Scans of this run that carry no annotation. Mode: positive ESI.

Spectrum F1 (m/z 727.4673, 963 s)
[
  162.9072  5
  249.1573  6
  251.9328  7
  252.2362  5
  280.8768  5
  301.1356  5
  319.1867  6
  329.1775  6
  402.7761  7
  457.8369  6
  480.8913  6
  492.6994  7
  516.7904  5
  522.9531  5
  563.2817  7
  600.0368  5
  619.4839  6
  651.3296  7
  663.0187  5
  665.0395  6
  665.5118  5
  710.6611  5
  714.6939  6
  724.5392  8
  727.4587  100
]

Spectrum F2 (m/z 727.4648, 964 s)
[
  134.9985  4
  173.0834  4
  182.0658  4
  208.1796  4
  252.8789  4
  297.2318  3
  301.0822  3
  301.1422  8
  308.8783  3
  309.8830  4
  319.2124  3
  331.1710  3
  362.7608  4
  374.8734  3
  374.9735  4
  390.7136  3
  406.7332  3
  465.3811  4
  507.1319  4
  542.7552  3
  548.1287  4
  572.2415  3
  589.3989  3
  610.0499  3
  685.4542  3
  715.4460  3
  724.4285  4
  727.4646  100
]

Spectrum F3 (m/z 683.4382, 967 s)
[
  158.9680  3
  188.0621  2
  204.1493  3
  210.9948  3
  221.1717  2
  243.1179  3
  265.9625  3
  287.1485  3
  297.2390  2
  334.1571  2
  334.3100  3
  347.6728  2
  351.0730  2
  452.4899  3
  476.3836  3
  496.5228  2
  528.4509  2
  568.8066  2
  585.2482  2
  591.9746  2
  597.3385  2
  602.3488  2
  607.7880  3
  634.1123  2
  641.1030  3
  666.1216  2
  667.4854  3
  675.6277  3
  677.4655  2
  680.4994  4
  680.8889  2
  681.5901  3
  681.7045  3
  683.4312  100
]

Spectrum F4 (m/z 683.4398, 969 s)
[
  199.0877  3
  214.1130  2
  227.1221  2
  231.0897  3
  243.1271  3
  284.0605  3
  297.2800  3
  331.1584  4
  340.4184  2
  345.8157  2
  347.1643  2
  353.8491  3
  394.1300  2
  399.9121  2
  407.2612  3
  429.7923  3
  431.9034  3
  440.2491  3
  457.3163  3
  458.8669  3
  476.7613  4
  480.9075  3
  570.5164  2
  576.7898  3
  590.3531  3
  597.3345  5
  605.6453  3
  607.3510  3
  616.5580  2
  617.7496  3
  646.2077  3
  674.0864  2
  681.3611  5
  683.4346  100
]

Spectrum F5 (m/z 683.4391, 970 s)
[
  226.9450  4
  276.0864  5
  309.2334  4
  357.1436  5
  364.8694  4
  393.7268  4
  442.2137  4
  537.4835  4
  574.7739  4
  592.7488  5
  598.3101  5
  612.2703  5
  620.0218  4
  623.3517  6
  623.7095  4
  624.9926  4
  656.7125  5
  680.8291  4
  683.4302  100
]

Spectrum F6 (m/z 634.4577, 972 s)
[
  167.0632  65
  173.0714  42
  177.0852  42
  200.0996  52
  216.1766  63
  221.1327  61
  226.9568  54
  310.8873  54
  331.1688  42
  347.2972  44
  350.8634  42
  362.9091  44
  394.1965  44
  405.1825  44
  408.3055  48
  422.1102  46
  430.8981  50
  433.0865  57
  445.9882  45
  491.3623  32
  494.7891  55
  499.9113  48
  502.1299  48
  546.7559  49
  553.1971  48
  553.2974  31
  618.4661  54
  630.4474  45
  631.5590  44
  632.4630  43
  634.4526  100
]

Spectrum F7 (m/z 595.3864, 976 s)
[
  46.9913  2
  133.0439  1
  155.0722  1
  172.0653  1
  199.0904  1
  200.1140  1
  212.1255  1
  213.1064  1
  216.1008  1
  221.1330  1
  226.9521  1
  232.9814  1
  233.0968  1
  242.0141  1
  243.2728  1
  264.0053  1
  281.2697  1
  287.1496  1
  310.3054  1
  318.2441  1
  322.8588  1
  361.8571  1
  419.4529  1
  423.9570  1
  455.2668  1
  456.2611  1
  489.6631  2
  504.4255  1
  506.4570  1
  509.2878  2
  511.3031  1
  534.8108  2
  563.4312  1
  566.5724  1
  592.3711  1
  595.3818  100
]

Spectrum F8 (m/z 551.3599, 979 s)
[
  127.0408  1
  150.9899  1
  186.0827  1
  196.0715  1
  199.0926  2
  216.0947  1
  226.9460  2
  279.9357  1
  281.9052  1
  333.8653  1
  339.1703  1
  353.2459  1
  371.1153  1
  379.1488  1
  399.3464  1
  404.2256  1
  413.8581  1
  434.0438  1
  437.3174  1
  442.7533  1
  453.2936  1
  462.2275  1
  465.2473  3
  466.2611  1
  467.2498  1
  471.0326  1
  480.2827  1
  481.0551  1
  485.7943  1
  490.8390  1
  496.1314  1
  498.2661  1
  513.0395  1
  549.3696  1
  549.4958  2
  551.3544  100
]

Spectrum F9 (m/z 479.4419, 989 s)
[
  97.0490  5
  99.0592  5
  125.1054  15
  138.0627  6
  165.0499  6
  166.9089  5
  216.0772  4
  220.9552  6
  225.1408  7
  226.1467  5
  228.1788  4
  241.0642  5
  250.8620  6
  291.3044  6
  295.1523  4
  299.2801  7
  311.6704  5
  321.0977  6
  321.3202  10
  322.3258  4
  343.1407  5
  344.8757  6
  351.3296  4
  353.7736  7
  361.2890  5
  378.0916  4
  390.1958  6
  395.7234  6
  421.3595  9
  422.3575  10
  423.3741  7
  461.4245  39
  462.4326  32
  463.4200  8
  475.6920  4
  479.4373  100
]

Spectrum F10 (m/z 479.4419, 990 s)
[
  99.0592  5
  112.9198  4
  118.9237  6
  125.1017  6
  137.0123  4
  169.0421  4
  214.0077  5
  217.0963  5
  225.1371  9
  226.1436  4
  310.3364  5
  315.1514  5
  321.3214  7
  325.2192  4
  383.4041  5
  390.0147  4
  421.3561  11
  422.3617  7
  423.3649  5
  424.3210  4
  431.3938  5
  436.4227  4
  453.0264  4
  457.4556  5
  459.0704  5
  459.6719  4
  461.3034  4
  461.4276  34
  462.3556  5
  462.4278  22
  463.4271  12
  476.4126  4
  476.8645  5
  477.2910  5
  477.4188  8
  479.4349  100
]

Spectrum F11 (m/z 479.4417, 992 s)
[
  58.0189  2
  125.1079  6
  168.0708  2
  168.1379  2
  190.1969  2
  199.0033  2
  225.1386  6
  226.1392  2
  227.1445  3
  240.0858  2
  247.8043  2
  255.1678  2
  283.0583  2
  312.1347  2
  312.8208  2
  321.3187  5
  322.3278  3
  332.0281  2
  337.1345  2
  355.3068  2
  367.8028  2
  421.3592  6
  421.7959  2
  423.3637  2
  442.2933  2
  449.9231  2
  453.1416  2
  461.4247  24
  462.4262  11
  463.4118  3
  464.3744  2
  476.3222  4
  476.9522  2
  477.3098  2
  477.4250  4
  479.4375  100
]

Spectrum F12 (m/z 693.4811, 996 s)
[
  95.0459  5
  133.1036  5
  158.9603  10
  173.0641  5
  175.0360  5
  177.0721  6
  184.8793  6
  197.9742  5
  226.9510  5
  228.1009  6
  294.9475  5
  311.3054  5
  361.2680  6
  362.9180  4
  363.2859  10
  365.1927  4
  368.2198  7
  391.8571  6
  476.3266  5
  505.3468  5
  522.3599  5
  528.0112  7
  547.7343  5
  550.8503  5
  568.5639  5
  574.2922  5
  623.3767  5
  637.9816  5
  684.5908  4
  690.5247  4
  691.4141  4
  691.4720  5
  693.4741  100
]

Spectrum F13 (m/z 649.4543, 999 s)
[
  163.1463  5
  170.9948  4
  173.0713  6
  212.9796  5
  240.2659  7
  280.2704  4
  353.2405  5
  370.4507  4
  374.0912  5
  374.9539  5
  381.2195  5
  417.8503  5
  422.2885  5
  431.8473  5
  457.3692  4
  461.3022  4
  480.7873  5
  603.6949  5
  631.5610  4
  635.4183  4
  646.2963  7
  649.4485  100
]

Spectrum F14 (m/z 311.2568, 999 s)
[
  109.0998  10
  150.0214  12
  158.9610  8
  264.0744  8
  265.2401  12
  283.8940  8
  295.0890  9
  306.0790  7
  309.1396  7
  309.2000  6
  311.2559  100
]

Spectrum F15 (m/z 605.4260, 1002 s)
[
  173.0717  6
  181.0163  6
  195.0698  5
  198.1284  5
  211.0977  6
  226.9571  5
  252.9820  5
  300.2661  5
  315.1698  5
  320.8593  5
  323.0699  6
  335.1618  5
  338.2368  5
  349.1696  5
  357.0949  5
  363.2898  6
  374.3475  6
  395.4785  5
  401.9325  5
  452.3117  6
  484.7428  5
  494.4667  5
  561.3403  6
  562.9872  5
  586.3459  5
  587.8989  6
  596.1411  4
  602.3922  7
  603.4052  5
  603.5011  5
  603.8928  5
  605.4214  100
]

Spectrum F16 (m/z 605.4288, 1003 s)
[
  173.0805  4
  228.1348  4
  247.1352  4
  263.1176  4
  329.2326  4
  337.9817  4
  341.2462  3
  361.2453  4
  430.8960  4
  446.1122  4
  456.9133  4
  466.4155  4
  497.3315  4
  499.0062  4
  509.5900  4
  517.7366  4
  526.0482  4
  555.1066  4
  563.9907  4
  565.1115  3
  566.0534  4
  603.3520  4
  603.4137  5
  605.4251  100
]

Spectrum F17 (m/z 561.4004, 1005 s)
[
  156.9596  8
  183.2139  6
  184.8908  7
  200.9686  8
  209.1998  7
  310.8220  6
  321.1526  7
  338.3953  7
  355.1842  6
  362.2143  7
  365.8636  7
  379.1273  8
  393.0097  7
  414.4594  9
  424.8891  7
  462.3494  7
  466.7336  9
  516.9669  6
  521.3658  6
  521.8204  10
  522.1750  8
  532.5595  7
  538.1178  7
  539.2588  8
  546.9724  6
  559.4044  4
  561.3976  100
]

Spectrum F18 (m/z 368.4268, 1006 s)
[
  137.0963  7
  159.1108  5
  189.0375  6
  192.1397  5
  195.1892  6
  199.1437  5
  205.1940  4
  226.1182  7
  261.1252  6
  263.0252  6
  301.1529  5
  301.2116  4
  309.2035  9
  310.2106  6
  323.2133  5
  328.2273  5
  329.2521  5
  333.2725  4
  334.2746  5
  341.2355  5
  345.2272  5
  347.2641  4
  355.0628  10
  366.1555  4
  366.3021  5
  366.3726  5
  368.4240  100
]

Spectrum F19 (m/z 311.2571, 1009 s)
[
  130.9082  2
  133.9683  3
  139.9871  3
  153.9859  3
  165.0934  3
  171.1448  2
  178.1171  4
  200.0378  3
  213.2283  2
  217.0731  5
  221.1383  3
  226.1331  3
  226.2049  3
  227.1998  3
  248.0047  3
  272.0204  3
  291.0940  3
  291.2264  3
  298.8465  3
  299.7866  3
  299.8383  3
  308.9113  4
  309.1273  6
  309.2003  54
  311.2538  100
]

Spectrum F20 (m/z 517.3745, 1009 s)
[
  105.0688  4
  200.1983  4
  221.0884  3
  223.0638  3
  243.1206  3
  266.1048  4
  286.1202  4
  352.2368  3
  408.9856  4
  409.4768  3
  426.4191  3
  437.9797  4
  443.3736  3
  478.3091  3
  488.8086  3
  504.7560  3
  512.4224  4
  515.3724  6
  517.3698  100
]

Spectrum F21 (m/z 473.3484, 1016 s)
[
  165.0559  5
  167.0635  6
  168.1431  5
  185.9744  4
  187.0780  6
  194.9545  8
  198.9838  5
  202.0700  5
  226.9422  4
  226.9890  10
  228.9826  5
  239.9534  7
  266.3195  7
  325.1590  4
  340.0659  5
  359.1515  8
  359.9818  5
  363.7908  7
  388.9825  5
  389.0179  9
  389.1592  6
  390.0116  4
  391.0041  8
  392.0058  6
  406.4261  5
  407.0146  4
  407.9241  7
  413.3609  5
  416.4989  8
  449.1427  6
  470.3425  5
  471.0464  4
  471.2823  8
  471.3285  6
  471.3678  8
  473.3432  100
]

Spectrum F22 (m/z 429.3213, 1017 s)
[
  134.9614  2
  141.0543  2
  149.0795  2
  165.8035  2
  166.0932  2
  179.1821  2
  187.1142  2
  202.9971  2
  214.7697  2
  226.1074  2
  240.9882  3
  264.1424  2
  268.0677  2
  291.6834  2
  295.0002  2
  297.7104  3
  306.2950  2
  307.2990  2
  307.8156  3
  316.3949  2
  329.2394  3
  341.2429  2
  362.7112  3
  385.0609  2
  389.6558  2
  390.7055  2
  400.9454  2
  407.0380  2
  409.2576  2
  409.3125  3
  411.0836  2
  412.7357  2
  415.0498  2
  426.0639  2
  427.3714  2
  429.3199  100
]

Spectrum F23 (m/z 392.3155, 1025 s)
[
  150.0255  14
  150.0864  14
  157.8529  17
  169.1225  16
  192.0927  17
  207.1601  19
  209.1645  16
  223.0816  16
  233.1878  14
  236.1718  29
  247.1862  19
  248.1928  15
  262.1778  16
  264.1899  21
  275.8503  13
  276.1927  93
  277.1923  27
  304.2337  21
  333.2294  18
  334.0619  15
  357.2375  14
  371.1500  13
  374.2956  28
  377.3220  16
  380.3203  17
  387.9896  14
  390.3155  11
  392.3113  100
]

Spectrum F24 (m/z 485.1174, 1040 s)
[
  128.1090  2
  148.9599  1
  161.1309  2
  173.0800  1
  183.0682  1
  197.0403  2
  239.8488  2
  253.8727  2
  255.2349  1
  262.8492  1
  270.2774  1
  280.8996  2
  306.2696  1
  317.9606  2
  358.3517  1
  382.6614  1
  386.9131  1
  405.3198  1
  418.2233  1
  421.8537  1
  441.2823  4
  442.2938  3
  450.1265  2
  452.2826  1
  453.3160  2
  453.7950  1
  456.7507  2
  463.2820  1
  477.6617  2
  478.5670  1
  479.4294  1
  481.2615  2
  482.2875  2
  482.8113  3
  483.3853  3
  485.1120  100
]

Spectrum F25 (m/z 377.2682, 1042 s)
[
  123.1129  7
  128.1432  6
  133.0813  6
  135.1141  8
  140.9527  7
  145.0991  7
  147.1199  8
  155.9740  6
  158.9591  6
  159.1192  6
  174.9347  6
  189.1261  8
  189.9536  7
  206.7947  7
  215.1753  6
  226.9461  6
  245.0841  6
  246.2227  6
  263.0663  7
  278.2748  6
  295.2703  6
  306.9014  6
  309.2594  8
  312.1468  6
  317.2112  9
  320.2620  6
  329.2213  6
  336.3887  6
  339.1584  6
  361.2646  6
  369.6581  6
  374.3043  6
  375.2161  6
  375.2483  6
  375.3138  7
  377.2662  100
]

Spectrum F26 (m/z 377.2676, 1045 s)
[
  107.0885  9
  121.1049  8
  149.0223  7
  149.1280  9
  155.2018  11
  159.1191  9
  165.1275  8
  174.1663  7
  180.0196  7
  183.1495  7
  216.7693  7
  220.1671  7
  226.9475  7
  229.2034  8
  241.2169  7
  252.8659  10
  254.2128  9
  262.9145  7
  290.9529  7
  303.1505  9
  306.9047  7
  316.1718  7
  326.2522  9
  327.0076  11
  329.2320  8
  337.2250  7
  356.2882  8
  359.7604  10
  360.6708  7
  364.1947  8
  374.2411  8
  374.3010  40
  375.2099  9
  375.2501  7
  375.3076  32
  377.2664  100
]

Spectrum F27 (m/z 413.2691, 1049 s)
[
  109.0953  4
  117.0626  3
  117.0863  3
  122.0657  3
  147.1097  3
  149.0278  3
  159.8374  4
  161.0222  4
  182.8931  3
  184.8876  3
  217.0676  3
  226.9452  3
  287.1821  3
  301.1430  5
  302.1415  3
  310.2671  3
  311.2460  4
  324.1585  3
  349.1884  3
  355.2492  3
  371.1443  4
  373.3433  3
  375.3341  3
  389.1750  3
  391.8654  3
  394.2764  4
  404.6907  3
  405.1993  4
  406.8196  3
  410.2430  3
  410.3962  3
  410.7592  3
  411.3042  5
  411.3483  3
  411.3941  5
  413.2638  100
]

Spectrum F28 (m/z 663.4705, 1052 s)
[
  158.9566  7
  163.1021  6
  184.8846  8
  213.0656  6
  219.1365  8
  252.8678  6
  285.0203  8
  305.2074  6
  323.3057  7
  362.9366  13
  374.3053  13
  375.2988  7
  384.3716  7
  398.9211  6
  410.7988  8
  413.2605  7
  416.2384  7
  417.4372  7
  459.9113  8
  478.1871  7
  492.3131  6
  506.4162  8
  567.3918  7
  599.5323  6
  614.4810  7
  618.7286  7
  643.4270  8
  643.5785  7
  643.6239  8
  659.4562  7
  660.4663  10
  660.5328  7
  661.4104  6
  661.5102  7
  661.9300  8
  663.4662  100
]

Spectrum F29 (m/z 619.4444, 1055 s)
[
  129.9833  6
  148.8312  5
  157.1289  5
  163.1457  7
  222.1496  6
  239.0449  6
  242.8480  5
  271.9947  5
  352.2749  6
  403.2548  5
  405.1755  6
  413.2621  7
  421.4001  6
  423.0768  6
  424.3551  5
  430.2136  6
  452.3249  6
  483.3817  4
  499.9615  5
  575.5099  5
  604.5344  5
  615.4240  5
  616.4670  3
  617.3841  7
  617.5050  5
  617.5878  5
  619.4387  100
]

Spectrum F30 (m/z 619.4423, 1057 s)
[
  140.0201  6
  173.0776  7
  223.8850  4
  226.9442  6
  255.8007  6
  264.9114  6
  340.3042  6
  363.2667  4
  374.2932  5
  431.1298  4
  437.1304  5
  442.8625  5
  471.1452  5
  481.2955  5
  482.0949  5
  483.0305  5
  520.4235  5
  551.4948  6
  564.2720  6
  568.2314  6
  573.9772  6
  581.2383  5
  583.4237  5
  584.9679  4
  600.7125  4
  603.5402  4
  617.4438  4
  617.5435  9
  617.5784  9
  619.4338  100
]

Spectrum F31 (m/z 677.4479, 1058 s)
[
  155.0028  10
  173.0850  9
  183.0248  7
  200.9510  9
  224.9644  11
  226.9510  8
  248.9429  8
  253.0072  8
  301.1397  9
  304.9677  7
  311.2492  7
  317.0663  7
  337.1467  7
  344.2295  10
  363.7601  9
  364.3032  8
  382.0070  8
  455.3304  9
  472.9270  7
  509.3141  8
  518.4822  7
  607.1887  9
  608.9948  10
  613.3889  8
  633.3922  10
  634.3961  9
  635.4125  7
  658.6452  10
  663.4829  7
  665.9049  8
  673.8999  8
  674.4012  9
  675.4648  18
  675.5222  7
  675.6602  11
  677.4428  100
]

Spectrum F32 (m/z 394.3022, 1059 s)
[
  139.0445  38
  149.0205  48
  159.0029  34
  174.0736  34
  197.9714  23
  223.1501  27
  224.0578  34
  243.1796  28
  253.1750  32
  267.1612  26
  302.1935  26
  338.2879  34
  355.0217  23
  355.1604  29
  363.9462  26
  368.9564  31
  375.3016  28
  376.2972  28
  378.3706  30
  379.3290  25
  391.2702  25
  391.3214  26
  392.2590  34
  392.3103  26
  394.2984  100
]

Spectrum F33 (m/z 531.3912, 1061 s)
[
  147.0131  11
  163.1125  8
  173.0759  15
  184.8903  7
  191.0626  8
  195.0893  8
  207.1546  9
  226.9572  7
  269.9534  9
  288.2996  7
  294.2815  7
  341.3113  11
  345.2756  7
  350.3124  9
  394.2921  7
  419.3416  8
  438.8553  7
  443.2652  7
  460.8002  9
  461.2788  9
  465.2199  7
  477.4003  7
  478.4272  8
  514.2267  7
  514.9627  11
  516.4090  8
  529.3685  5
  529.4485  7
  531.3877  100
]

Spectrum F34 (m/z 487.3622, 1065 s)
[
  110.0974  8
  135.9684  7
  136.1100  7
  142.0506  7
  200.9538  7
  216.9190  7
  238.9276  7
  273.7994  8
  288.3298  7
  313.2539  6
  331.0351  7
  343.2959  10
  352.8163  8
  372.9315  7
  379.2694  7
  401.3260  7
  443.3445  9
  448.4720  8
  453.2941  9
  466.7578  6
  472.3664  6
  485.1108  11
  485.3407  8
  487.3586  100
]

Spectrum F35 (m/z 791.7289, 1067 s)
[
  139.9827  6
  158.9655  7
  200.9513  6
  226.9645  8
  236.2315  8
  243.9318  5
  252.8716  6
  257.2613  5
  284.8732  6
  315.9763  6
  321.2484  6
  337.1400  5
  340.2498  5
  362.9148  5
  371.1700  5
  381.3039  5
  390.7986  7
  448.2789  6
  449.4174  7
  471.2802  6
  501.5115  6
  526.2755  5
  546.3154  6
  573.5208  6
  578.1679  6
  591.5004  6
  684.5919  5
  724.7578  5
  769.5927  6
  770.9847  5
  773.4293  5
  776.7651  6
  789.6180  5
  789.7213  6
  791.7190  100
]

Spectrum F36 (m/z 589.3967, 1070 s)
[
  125.1370  8
  149.1321  9
  173.0793  18
  174.0784  10
  184.8904  11
  214.0841  7
  234.1741  7
  263.7341  7
  283.2161  8
  292.1721  7
  311.2602  10
  315.1736  7
  330.2322  7
  331.2470  6
  333.1139  12
  335.2715  8
  373.2551  7
  412.7788  9
  415.4033  8
  416.3369  7
  537.9045  8
  545.4085  8
  554.3555  7
  571.4415  7
  571.4797  7
  575.4995  5
  585.5084  8
  586.8431  11
  587.3812  13
  587.4341  10
  587.4872  11
  587.5317  6
  589.3920  100
]

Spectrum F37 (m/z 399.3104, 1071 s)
[
  89.9017  5
  149.1348  7
  164.1616  5
  193.0984  7
  206.2133  5
  220.1693  6
  251.7522  5
  283.9164  5
  329.2375  10
  335.1583  5
  355.2283  7
  357.1530  4
  379.3395  7
  380.3132  6
  396.2113  5
  397.2420  6
  397.2725  5
  397.3260  12
  399.3071  100
]

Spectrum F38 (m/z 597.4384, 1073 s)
[
  111.1127  8
  123.1191  8
  132.0335  8
  179.0030  7
  218.9219  7
  225.1528  7
  245.0987  10
  254.1136  7
  254.2405  9
  287.2294  7
  329.2454  7
  352.9101  9
  356.8545  8
  388.6766  7
  396.8851  7
  401.3384  7
  418.4022  8
  421.1875  7
  422.2583  7
  438.3387  9
  459.8780  8
  460.4074  7
  463.2090  8
  488.9502  7
  492.3758  7
  511.7971  8
  533.3431  7
  542.4467  7
  545.9150  8
  555.0958  7
  555.2037  7
  562.1190  7
  580.8027  6
  588.0054  7
  595.5585  12
  597.4340  100
]

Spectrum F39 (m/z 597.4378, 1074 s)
[
  95.0964  3
  136.9660  3
  158.9654  3
  173.0825  3
  226.9392  3
  226.9602  2
  240.9256  2
  265.9646  3
  270.0253  2
  286.7101  2
  294.1790  2
  301.2119  3
  311.2553  2
  318.0845  2
  321.3480  2
  331.1512  3
  342.1355  2
  356.0669  2
  381.7389  2
  425.3311  2
  430.9030  3
  435.3730  2
  437.3806  2
  455.7768  3
  462.1727  2
  467.7906  2
  494.6571  3
  498.4269  2
  511.3828  3
  519.2079  2
  577.9615  2
  578.4210  2
  593.4957  2
  595.2747  2
  595.4707  2
  597.4319  100
]

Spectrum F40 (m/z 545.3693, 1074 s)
[
  100.8523  7
  135.9036  7
  158.1083  11
  173.0785  7
  180.9976  6
  198.0892  9
  213.0920  9
  250.7300  7
  277.9517  8
  304.9854  7
  306.3215  8
  308.8872  6
  338.2772  8
  363.9047  7
  477.9659  8
  491.4177  6
  492.4198  7
  504.9668  8
  531.3553  6
  534.6315  10
  534.9767  8
  538.0194  9
  542.1221  9
  543.1138  5
  543.4065  7
  543.4904  8
  545.3653  100
]

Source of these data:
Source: Peltigera hymenina (lichen)
MS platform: maXis
This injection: extract: 50:50 acetonitrile/water; material: lichen surface scrape; method: UHPLC C18, Maxis Q-TOF, positive ESI
Data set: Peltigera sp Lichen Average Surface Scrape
